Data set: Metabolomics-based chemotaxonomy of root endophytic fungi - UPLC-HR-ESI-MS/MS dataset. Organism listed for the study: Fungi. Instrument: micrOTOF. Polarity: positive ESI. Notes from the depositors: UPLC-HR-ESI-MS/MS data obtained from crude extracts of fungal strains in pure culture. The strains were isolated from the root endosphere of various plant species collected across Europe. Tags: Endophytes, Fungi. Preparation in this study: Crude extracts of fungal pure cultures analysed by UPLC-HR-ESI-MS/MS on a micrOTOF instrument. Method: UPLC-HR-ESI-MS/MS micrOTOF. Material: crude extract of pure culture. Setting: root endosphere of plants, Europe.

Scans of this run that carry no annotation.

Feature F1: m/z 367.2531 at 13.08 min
m/e          rel. int.
102.132      1000
104.982      509
105.066      614
158.977      526
164.909      386
185.133      368
194.079      333
196.128      719
213.150      438
293.140      386
324.365      368

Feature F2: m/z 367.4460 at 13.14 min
m/e          rel. int.
97.062       703
97.068       784
97.074       622
97.080       703
97.087       541
98.059       946
98.065       1000
98.072       459
102.125      567
119.085      703
119.092      514
171.091      648
171.099      541
195.097      541
195.106      459
213.196      514
225.155      622
296.334      648
296.345      514
365.295      487
365.307      784
365.319      514

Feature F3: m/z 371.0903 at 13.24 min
m/e          rel. int.
101.050      400
101.056      620
101.063      460
102.125      1000
111.114      240
172.973      420
184.097      540
200.115      460
236.140      680
312.882      240
325.327      580
368.397      560

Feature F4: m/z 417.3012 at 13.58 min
m/e          rel. int.
97.990       167
97.996       308
98.002       242
125.112      283
125.120      208
158.969      308
158.977      442
158.985      308
160.977      225
160.985      175
198.125      242
198.134      225
241.025      283
241.035      408
241.045      250
378.288      225
378.300      158
379.301      183
379.313      167
411.666      700
411.691      1000
411.769      267

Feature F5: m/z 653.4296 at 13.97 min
m/e          rel. int.
102.125      308
119.085      892
155.086      225
175.135      308
196.128      525
214.134      509
314.198      233
323.291      567
411.666      433
411.691      1000
411.769      800
507.281      217
527.315      258
649.858      542
649.987      367

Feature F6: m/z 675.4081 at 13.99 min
m/e          rel. int.
95.082       892
95.088       1000
95.095       554
99.068       415
99.074       685
99.081       562
109.101      408
123.117      415
171.116      400
210.138      516
210.147      831
210.156      662
214.134      408
367.240      446
367.252      792
367.264      785
367.276      469
411.666      677
411.691      769
411.769      400
649.858      400
675.409      485
